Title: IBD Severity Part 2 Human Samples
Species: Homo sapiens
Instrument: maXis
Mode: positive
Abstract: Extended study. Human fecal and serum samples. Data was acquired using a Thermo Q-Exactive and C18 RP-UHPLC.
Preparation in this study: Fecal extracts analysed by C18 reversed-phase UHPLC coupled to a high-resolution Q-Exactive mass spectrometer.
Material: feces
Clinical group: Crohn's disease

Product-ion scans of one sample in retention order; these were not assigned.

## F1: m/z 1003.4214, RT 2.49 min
- 85.0290 | 5
- 97.0271 | 10
- 113.0591 | 5
- 143.0702 | 62
- 144.0743 | 7
- 145.0478 | 11
- 145.0750 | 8
- 163.0613 | 8
- 185.0806 | 10
- 203.0908 | 86
- 221.1021 | 100
- 222.1048 | 12
- 279.1476 | 23
- 325.1181 | 10
- 383.1557 | 24
- 384.1538 | 9
- 441.1971 | 9
- 481.1839 | 6

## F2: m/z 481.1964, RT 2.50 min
- 243.0837 | 7
- 261.0945 | 100
- 262.0964 | 11

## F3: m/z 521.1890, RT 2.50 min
- 143.0690 | 6
- 240.0750 | 9
- 249.0782 | 6
- 292.0824 | 7
- 301.0875 | 29
- 312.0978 | 8
- 321.1014 | 100
- 322.1000 | 7
- 323.0970 | 6
- 330.1081 | 34
- 337.0830 | 5
- 381.1225 | 5
- 411.1315 | 19
- 431.1504 | 22
- 440.1570 | 6
- 481.1204 | 13
- 512.1722 | 6
- 521.1823 | 92

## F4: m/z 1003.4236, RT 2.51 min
- 97.0280 | 9
- 143.0702 | 77
- 144.0719 | 8
- 173.0804 | 5
- 185.0811 | 16
- 203.0919 | 56
- 204.0959 | 12
- 221.1020 | 100
- 222.1059 | 12
- 279.1436 | 9
- 383.1539 | 29
- 441.1946 | 13

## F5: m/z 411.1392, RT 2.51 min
- 85.0282 | 11
- 97.0278 | 8
- 202.0500 | 13
- 217.1157 | 13
- 220.0618 | 38
- 229.0662 | 16
- 231.1066 | 6
- 240.0748 | 13
- 271.0760 | 15
- 292.0785 | 15
- 293.0845 | 6
- 301.0847 | 100
- 302.0931 | 22
- 310.0894 | 12
- 319.0705 | 8
- 321.0993 | 12
- 337.0872 | 7
- 370.8862 | 7

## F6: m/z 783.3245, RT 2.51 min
- 85.0284 | 11
- 97.0291 | 10
- 111.0445 | 17
- 115.0371 | 7
- 117.0572 | 6
- 119.0690 | 5
- 131.0690 | 9
- 143.0702 | 43
- 145.0495 | 6
- 173.0801 | 6
- 185.0800 | 18
- 186.0846 | 7
- 203.0914 | 100
- 221.1015 | 59
- 222.1058 | 5
- 347.1369 | 5
- 383.1590 | 6
- 622.0417 | 5

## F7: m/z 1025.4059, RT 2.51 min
- 143.0719 | 4
- 481.1920 | 3
- 521.1850 | 5
- 521.6711 | 4
- 701.2000 | 3
- 1025.3943 | 100

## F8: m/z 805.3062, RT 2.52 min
- 203.0857 | 4
- 411.1299 | 5
- 539.1724 | 3
- 602.7065 | 3
- 702.0875 | 3
- 805.2990 | 100

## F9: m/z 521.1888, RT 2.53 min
- 143.0699 | 6
- 155.0703 | 4
- 220.0598 | 5
- 240.0809 | 7
- 249.0849 | 6
- 259.0457 | 4
- 301.0815 | 10
- 321.1013 | 65
- 322.1061 | 5
- 330.1050 | 27
- 337.0781 | 7
- 350.1228 | 4
- 387.0870 | 5
- 411.1369 | 10
- 431.1511 | 24
- 431.6646 | 5
- 481.1269 | 7
- 521.1818 | 100

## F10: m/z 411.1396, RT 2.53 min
- 148.0387 | 8
- 169.0413 | 7
- 181.0442 | 8
- 201.0457 | 9
- 202.0471 | 12
- 211.0519 | 15
- 217.1149 | 11
- 220.0591 | 44
- 229.0679 | 49
- 238.0681 | 11
- 240.0763 | 8
- 241.0670 | 8
- 271.0705 | 14
- 277.0620 | 8
- 292.0814 | 35
- 301.0850 | 100
- 319.0678 | 12
- 321.1006 | 8

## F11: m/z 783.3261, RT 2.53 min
- 85.0284 | 29
- 97.0285 | 17
- 109.0290 | 7
- 111.0443 | 19
- 112.0483 | 7
- 127.0381 | 16
- 131.0706 | 24
- 143.0699 | 53
- 157.0873 | 11
- 173.0780 | 8
- 185.0807 | 46
- 186.0881 | 9
- 203.0925 | 100
- 204.0968 | 9
- 221.1014 | 74
- 222.1054 | 10
- 347.1366 | 8
- 383.1591 | 8

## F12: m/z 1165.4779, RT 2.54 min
- 143.0692 | 53
- 163.0601 | 6
- 173.0771 | 7
- 185.0801 | 4
- 203.0915 | 32
- 221.1014 | 100
- 222.1056 | 14
- 223.1079 | 5
- 279.1488 | 11
- 280.1508 | 4
- 325.1115 | 18
- 383.1541 | 73
- 384.1580 | 10
- 441.1955 | 15
- 442.1984 | 4
- 545.2023 | 17
- 603.2502 | 5

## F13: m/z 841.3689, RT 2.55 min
- 85.0285 | 6
- 97.0282 | 9
- 99.0464 | 6
- 113.0602 | 41
- 117.0521 | 8
- 143.0699 | 90
- 144.0643 | 7
- 145.0513 | 9
- 155.0689 | 7
- 185.0806 | 40
- 186.0819 | 5
- 203.0908 | 100
- 204.0939 | 10
- 221.1020 | 40
- 243.1229 | 6
- 279.1418 | 50
- 383.1591 | 9
- 529.0400 | 5

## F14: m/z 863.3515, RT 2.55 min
- 143.0718 | 100
- 185.0775 | 36
- 203.0892 | 49
- 221.1012 | 60
- 243.0792 | 41
- 383.1479 | 59
- 405.1325 | 47
- 440.1534 | 44
- 440.6576 | 39
- 630.2394 | 37
- 649.1481 | 33
- 653.5034 | 37
- 701.2219 | 66
- 787.2875 | 29

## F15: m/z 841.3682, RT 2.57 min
- 85.0266 | 5
- 97.0274 | 15
- 111.0439 | 6
- 113.0610 | 6
- 127.0409 | 8
- 131.0700 | 5
- 143.0705 | 100
- 144.0736 | 5
- 145.0495 | 11
- 155.0699 | 7
- 185.0802 | 27
- 203.0918 | 86
- 204.0972 | 13
- 221.1018 | 53
- 222.1067 | 8
- 243.1205 | 4
- 279.1441 | 25
- 441.1971 | 5

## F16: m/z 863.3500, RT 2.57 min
- 143.0701 | 69
- 145.0480 | 72
- 203.0918 | 100
- 221.1017 | 79
- 325.1137 | 96
- 405.1310 | 64
- 414.1097 | 54
- 440.6531 | 65
- 643.1702 | 71
- 696.2146 | 58
- 712.4785 | 54
- 787.2914 | 83

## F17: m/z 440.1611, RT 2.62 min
- 85.0288 | 9
- 97.0284 | 7
- 202.0465 | 6
- 220.0614 | 6
- 229.0642 | 6
- 230.1177 | 9
- 231.0703 | 6
- 240.0752 | 52
- 249.0819 | 30
- 258.0869 | 7
- 291.0909 | 7
- 300.0987 | 14
- 319.0673 | 7
- 321.1038 | 30
- 322.1040 | 6
- 330.1076 | 100
- 331.1079 | 12
- 350.1208 | 24

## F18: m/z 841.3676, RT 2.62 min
- 97.0271 | 12
- 127.0392 | 8
- 143.0699 | 100
- 144.0722 | 5
- 145.0482 | 6
- 155.0699 | 5
- 173.0809 | 10
- 185.0810 | 21
- 203.0912 | 57
- 204.0934 | 6
- 221.1026 | 48
- 222.1038 | 7
- 279.1440 | 7
- 441.1858 | 5

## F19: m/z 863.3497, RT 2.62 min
- 127.0744 | 3
- 143.0691 | 7
- 203.0939 | 2
- 221.1041 | 3
- 276.1141 | 1
- 440.1565 | 7
- 440.6572 | 6
- 441.1621 | 2
- 465.1572 | 1
- 521.1909 | 2
- 598.5738 | 1
- 755.7934 | 2
- 860.3311 | 2
- 863.3393 | 100

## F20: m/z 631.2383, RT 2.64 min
- 138.0521 | 4
- 143.0722 | 4
- 321.1093 | 6
- 330.1067 | 8
- 350.0883 | 4
- 350.1207 | 8
- 411.1344 | 5
- 431.1571 | 7
- 521.1756 | 9
- 521.6821 | 6
- 541.1970 | 6
- 541.7071 | 12
- 550.2029 | 5
- 575.1904 | 7
- 631.2291 | 100

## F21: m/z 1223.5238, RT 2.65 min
- 143.0702 | 40
- 185.0792 | 10
- 203.0910 | 27
- 221.1024 | 100
- 222.1045 | 7
- 279.1452 | 34
- 280.1445 | 8
- 325.1047 | 6
- 383.1555 | 54
- 384.1573 | 23
- 441.1918 | 33
- 442.1938 | 9
- 545.2093 | 11
- 603.2493 | 25
- 604.2478 | 5
- 605.2607 | 6
- 765.2965 | 5
- 863.3297 | 5

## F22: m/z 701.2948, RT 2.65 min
- 97.0287 | 62
- 127.0393 | 39
- 143.0698 | 47
- 173.0809 | 32
- 203.0907 | 40
- 221.0994 | 33
- 243.0869 | 64
- 325.1076 | 37
- 440.1523 | 32
- 540.1834 | 30
- 602.0261 | 38
- 625.2223 | 31
- 643.2326 | 27
- 644.0113 | 100
- 645.0112 | 28

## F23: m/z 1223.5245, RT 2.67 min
- 143.0707 | 45
- 173.0807 | 8
- 185.0825 | 9
- 203.0924 | 28
- 221.1021 | 100
- 222.1015 | 10
- 279.1441 | 25
- 325.1120 | 9
- 383.1577 | 53
- 384.1583 | 9
- 441.1973 | 34
- 442.1953 | 7
- 545.2099 | 6
- 603.2496 | 8
- 765.2990 | 4

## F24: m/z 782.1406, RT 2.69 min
- 144.0806 | 100
- 145.0833 | 15
- 161.1071 | 27
- 622.0262 | 20
- 623.0273 | 5

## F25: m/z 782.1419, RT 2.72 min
- 144.0810 | 100
- 145.0834 | 16
- 161.1072 | 29
- 162.1098 | 4
- 622.0283 | 25
- 623.0340 | 5

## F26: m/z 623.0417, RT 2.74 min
- 291.9383 | 4
- 331.9546 | 9
- 351.9632 | 7
- 393.9727 | 19
- 413.9788 | 9
- 415.9730 | 13
- 455.9872 | 15
- 457.9903 | 5
- 475.9940 | 15
- 477.9904 | 30
- 478.9904 | 5
- 540.0069 | 84
- 541.0106 | 8
- 558.0140 | 29
- 559.0213 | 7
- 623.0332 | 100

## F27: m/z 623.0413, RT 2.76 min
- 289.9447 | 5
- 331.9585 | 7
- 351.9577 | 6
- 353.9529 | 4
- 373.9650 | 4
- 393.9688 | 21
- 395.9625 | 5
- 413.9748 | 11
- 415.9716 | 13
- 416.9577 | 6
- 455.9901 | 16
- 457.9827 | 5
- 475.9934 | 20
- 477.9891 | 38
- 540.0048 | 100
- 541.0055 | 15
- 558.0172 | 29

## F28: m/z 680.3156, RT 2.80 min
- 85.0284 | 8
- 87.0438 | 7
- 101.0599 | 15
- 117.0908 | 7
- 119.0715 | 13
- 143.0704 | 100
- 144.0728 | 10
- 145.0486 | 6
- 161.0809 | 16
- 163.0850 | 6
- 167.0741 | 8
- 179.0943 | 8
- 185.0813 | 8
- 203.0910 | 19
- 204.0955 | 8
- 243.1231 | 18
- 261.1335 | 14
- 301.1640 | 7

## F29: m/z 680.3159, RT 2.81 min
- 85.0292 | 9
- 87.0415 | 7
- 97.0286 | 10
- 101.0601 | 12
- 111.0453 | 8
- 117.0558 | 6
- 117.0905 | 10
- 119.0692 | 6
- 139.0739 | 7
- 143.0696 | 100
- 161.0806 | 17
- 162.0833 | 6
- 169.0864 | 6
- 179.0930 | 5
- 185.0799 | 19
- 203.0910 | 15
- 243.1237 | 10
- 279.1487 | 12

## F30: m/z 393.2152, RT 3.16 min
- 69.0686 | 29
- 84.0804 | 50
- 86.0967 | 76
- 110.0712 | 40
- 120.0796 | 35
- 129.1007 | 37
- 136.0755 | 37
- 149.0250 | 39
- 162.9287 | 31
- 185.1640 | 33
- 216.0845 | 55
- 230.1062 | 57
- 240.0813 | 100
- 268.0821 | 30
- 300.1090 | 82
- 334.8925 | 47

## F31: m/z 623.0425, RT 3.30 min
- 289.9430 | 4
- 329.9597 | 5
- 331.9489 | 10
- 351.9591 | 4
- 393.9706 | 17
- 395.9630 | 5
- 413.9793 | 10
- 415.9760 | 8
- 455.9859 | 20
- 457.9828 | 6
- 475.9915 | 25
- 477.9901 | 38
- 540.0060 | 100
- 541.0047 | 11
- 558.0152 | 32

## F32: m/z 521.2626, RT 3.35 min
- 169.0901 | 4
- 329.3857 | 4
- 409.1280 | 4
- 440.1396 | 4
- 521.2568 | 100

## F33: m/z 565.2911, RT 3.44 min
- 558.3282 | 2
- 565.2842 | 100

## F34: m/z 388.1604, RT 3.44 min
- 96.0432 | 5
- 133.0766 | 6
- 148.0512 | 59
- 148.0865 | 7
- 149.0533 | 10
- 162.0898 | 7
- 176.0815 | 100
- 177.0894 | 7
- 253.1171 | 5
- 388.1566 | 28

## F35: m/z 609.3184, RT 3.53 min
- 163.0453 | 88
- 408.9546 | 88
- 429.0395 | 100

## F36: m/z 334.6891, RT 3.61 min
- 70.0650 | 42
- 86.0965 | 23
- 110.0959 | 6
- 141.1016 | 17
- 166.0869 | 15
- 167.0828 | 15
- 184.1095 | 24
- 195.0822 | 6
- 196.0642 | 6
- 201.1241 | 100
- 202.1191 | 8
- 212.1015 | 41
- 213.1071 | 8
- 229.1530 | 26
- 263.0239 | 5
- 264.1348 | 12
- 291.1330 | 6
- 309.1430 | 7

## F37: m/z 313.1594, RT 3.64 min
- 120.0783 | 7
- 130.0675 | 6
- 244.1135 | 15
- 246.1292 | 5
- 258.1265 | 28
- 259.1350 | 100
- 260.1395 | 17
- 266.0703 | 7
- 267.0808 | 22
- 279.0804 | 17
- 280.0849 | 10
- 281.0982 | 7
- 282.1045 | 12
- 284.1022 | 7
- 292.0833 | 10
- 294.1041 | 21
- 295.1087 | 7
- 296.1018 | 10

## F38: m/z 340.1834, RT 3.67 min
- 280.0067 | 57
- 283.0471 | 52
- 306.0646 | 84
- 321.9744 | 49
- 323.1043 | 54
- 338.2545 | 49
- 340.1827 | 100

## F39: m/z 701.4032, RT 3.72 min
- 83.0212 | 1
- 644.0193 | 3
- 701.3936 | 100

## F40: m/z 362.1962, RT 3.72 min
- 338.9088 | 48
- 359.2000 | 34
- 359.6814 | 100

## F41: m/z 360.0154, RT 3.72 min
- 89.0600 | 44
- 129.1012 | 59
- 233.0684 | 46
- 240.1122 | 41
- 337.1696 | 100
- 337.6815 | 38

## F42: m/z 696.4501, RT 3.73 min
- 133.0857 | 100
- 177.1123 | 50
- 215.1049 | 48
- 270.1043 | 44
- 295.0629 | 44
- 580.8253 | 44

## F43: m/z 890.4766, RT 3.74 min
- 227.1025 | 9
- 276.1333 | 15
- 340.1848 | 12
- 416.1910 | 6
- 434.2031 | 15
- 457.2672 | 100
- 458.2727 | 21
- 498.2532 | 8
- 513.2332 | 7
- 558.3132 | 6
- 597.3280 | 9
- 615.3226 | 9
- 644.0140 | 12
- 755.3647 | 7
- 756.3842 | 16
- 773.3776 | 16
- 774.3849 | 8
- 872.4446 | 7

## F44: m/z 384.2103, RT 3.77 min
- 89.0579 | 65
- 96.0842 | 59
- 130.0851 | 59
- 172.9621 | 100
- 210.0709 | 86
- 261.1251 | 69
- 266.9509 | 58
- 273.0067 | 60
- 295.1978 | 59
- 313.2035 | 70
- 320.8630 | 68
- 360.2503 | 64

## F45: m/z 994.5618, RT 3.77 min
- 671.3233 | 11
- 768.3771 | 100
- 769.3813 | 33
- 770.3776 | 16
- 994.5488 | 65

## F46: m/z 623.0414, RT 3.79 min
- 289.9434 | 5
- 331.9530 | 8
- 333.9448 | 5
- 351.9605 | 6
- 353.9598 | 6
- 393.9699 | 23
- 395.9669 | 5
- 413.9747 | 10
- 415.9725 | 11
- 455.9896 | 21
- 457.9910 | 4
- 475.9924 | 22
- 477.9900 | 34
- 540.0057 | 100
- 541.0091 | 11
- 558.0155 | 31

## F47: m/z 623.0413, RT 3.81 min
- 289.9393 | 6
- 331.9541 | 9
- 351.9596 | 8
- 393.9703 | 18
- 395.9669 | 4
- 413.9763 | 8
- 415.9732 | 13
- 455.9865 | 13
- 457.9858 | 5
- 475.9920 | 17
- 477.9906 | 36
- 478.9893 | 5
- 540.0063 | 100
- 541.0079 | 11
- 558.0170 | 28

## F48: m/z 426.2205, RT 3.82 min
- 101.0765 | 5
- 277.3485 | 5
- 426.2144 | 100

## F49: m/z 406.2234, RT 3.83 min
- 133.0882 | 67
- 159.0903 | 54
- 184.0344 | 42
- 217.0983 | 52
- 403.2022 | 89
- 403.7122 | 100
- 404.2074 | 49

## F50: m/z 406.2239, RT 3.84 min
- 119.0912 | 89
- 126.9891 | 77
- 144.0779 | 80
- 265.0946 | 84
- 278.9615 | 76
- 293.1425 | 84
- 304.9735 | 100
- 403.7174 | 100

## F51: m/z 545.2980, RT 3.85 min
- 222.1067 | 25
- 320.1584 | 30
- 381.9069 | 28
- 541.9612 | 26
- 542.2783 | 100
- 542.7771 | 62
- 543.2822 | 55

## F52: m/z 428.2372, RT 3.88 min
- 214.9240 | 47
- 235.1109 | 44
- 425.2253 | 43
- 425.7212 | 100
- 426.2166 | 55

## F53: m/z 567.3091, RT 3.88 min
- 229.1572 | 22
- 271.0562 | 23
- 339.1641 | 100
- 366.8944 | 17
- 425.2468 | 15
- 452.2447 | 25
- 483.9125 | 15
- 564.2939 | 71
- 564.7867 | 25
- 565.2922 | 33

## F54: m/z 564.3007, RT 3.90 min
- 72.0833 | 17
- 271.0569 | 100
- 272.0670 | 39
- 432.1164 | 18

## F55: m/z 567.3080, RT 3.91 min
- 89.0595 | 10
- 133.0862 | 11
- 271.0590 | 100
- 272.0647 | 35
- 339.1664 | 8
- 453.0696 | 9
- 482.8302 | 8
- 490.8302 | 7
- 564.2891 | 31
- 564.7876 | 11
- 565.3627 | 8

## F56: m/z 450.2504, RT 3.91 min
- 89.0592 | 6
- 129.1001 | 4
- 133.0874 | 3
- 296.9542 | 4
- 354.8598 | 4
- 356.4044 | 4
- 447.2319 | 6
- 448.2321 | 7
- 450.2457 | 100

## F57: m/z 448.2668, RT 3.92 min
- 429.9087 | 100

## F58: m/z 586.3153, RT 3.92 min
- 133.0871 | 90
- 470.8722 | 61
- 481.2612 | 100
- 496.4825 | 60

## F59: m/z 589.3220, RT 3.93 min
- 70.0659 | 16
- 89.0580 | 18
- 187.1081 | 14
- 215.1008 | 17
- 219.1469 | 16
- 247.1441 | 36
- 328.1966 | 9
- 346.1922 | 18
- 362.1718 | 100
- 363.1757 | 11
- 393.2047 | 10
- 405.8587 | 10
- 433.2419 | 20
- 461.2353 | 15
- 586.3052 | 66
- 586.7985 | 39
- 587.3051 | 11
- 587.8218 | 10

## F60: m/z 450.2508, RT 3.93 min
- 120.0812 | 62
- 158.9948 | 63
- 232.1419 | 55
- 303.6974 | 57
- 361.8096 | 57
- 430.8474 | 65
- 447.2301 | 100

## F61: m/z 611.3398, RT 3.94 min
- 199.0181 | 23
- 303.1674 | 18
- 454.7979 | 19
- 607.3481 | 21
- 608.3177 | 95
- 608.8128 | 29
- 609.3191 | 100

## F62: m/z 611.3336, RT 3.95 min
- 283.1735 | 2
- 513.2557 | 2
- 522.8279 | 2
- 578.8413 | 2
- 608.3190 | 19
- 608.8221 | 11
- 609.3170 | 7
- 611.3245 | 100

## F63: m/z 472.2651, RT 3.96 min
- 120.0780 | 14
- 144.0743 | 7
- 219.1460 | 9
- 229.1545 | 100
- 247.1446 | 10
- 406.4098 | 8
- 469.2524 | 10
- 470.2475 | 8

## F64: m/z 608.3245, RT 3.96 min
- 133.0857 | 40
- 429.5286 | 21
- 448.6724 | 19
- 471.1618 | 20
- 608.3154 | 100

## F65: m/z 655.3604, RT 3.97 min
- 230.1565 | 5
- 353.0399 | 5
- 555.6260 | 5
- 589.2947 | 5
- 622.0160 | 6
- 652.3380 | 13
- 652.8575 | 10
- 653.3640 | 4
- 655.3536 | 100

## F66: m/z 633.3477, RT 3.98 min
- 129.1016 | 16
- 217.1048 | 13
- 371.1674 | 15
- 500.6574 | 13
- 554.9830 | 16
- 622.0214 | 18
- 630.3408 | 48
- 630.8266 | 100
- 631.3301 | 27

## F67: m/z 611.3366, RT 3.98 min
- 133.0867 | 100
- 177.1116 | 67
- 243.1236 | 60
- 517.1136 | 28
- 529.8874 | 28
- 608.3232 | 57
- 609.3187 | 33

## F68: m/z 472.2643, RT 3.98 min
- 120.0802 | 12
- 219.1457 | 13
- 229.1550 | 100
- 230.1569 | 11
- 307.1335 | 5
- 376.2252 | 14

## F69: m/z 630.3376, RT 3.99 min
- 86.0955 | 15
- 89.0586 | 45
- 175.1027 | 20
- 177.1126 | 16
- 482.3660 | 13
- 533.5969 | 20
- 568.2439 | 14
- 630.3348 | 100

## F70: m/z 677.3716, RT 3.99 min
- 133.0847 | 6
- 416.2233 | 7
- 607.2309 | 6
- 622.0255 | 6
- 674.3546 | 10
- 677.3668 | 100

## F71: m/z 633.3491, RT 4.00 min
- 89.0608 | 19
- 133.0856 | 52
- 369.1750 | 17
- 450.5403 | 20
- 553.5818 | 17
- 630.3302 | 100
- 630.8350 | 52
- 631.3228 | 32

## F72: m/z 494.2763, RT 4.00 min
- 238.9339 | 71
- 427.9239 | 67
- 491.2605 | 89
- 492.2838 | 100

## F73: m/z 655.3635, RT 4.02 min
- 89.0587 | 32
- 133.0876 | 25
- 136.0745 | 20
- 261.1311 | 17
- 360.1846 | 17
- 530.8471 | 16
- 644.8596 | 25
- 652.3478 | 100
- 652.8488 | 51
- 653.3464 | 48
- 653.8491 | 26

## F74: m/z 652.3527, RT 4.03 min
- 89.0597 | 23
- 120.0817 | 18
- 166.0871 | 16
- 239.0958 | 17
- 305.1601 | 23
- 415.1973 | 15
- 482.1892 | 15
- 493.6875 | 16
- 652.3447 | 100
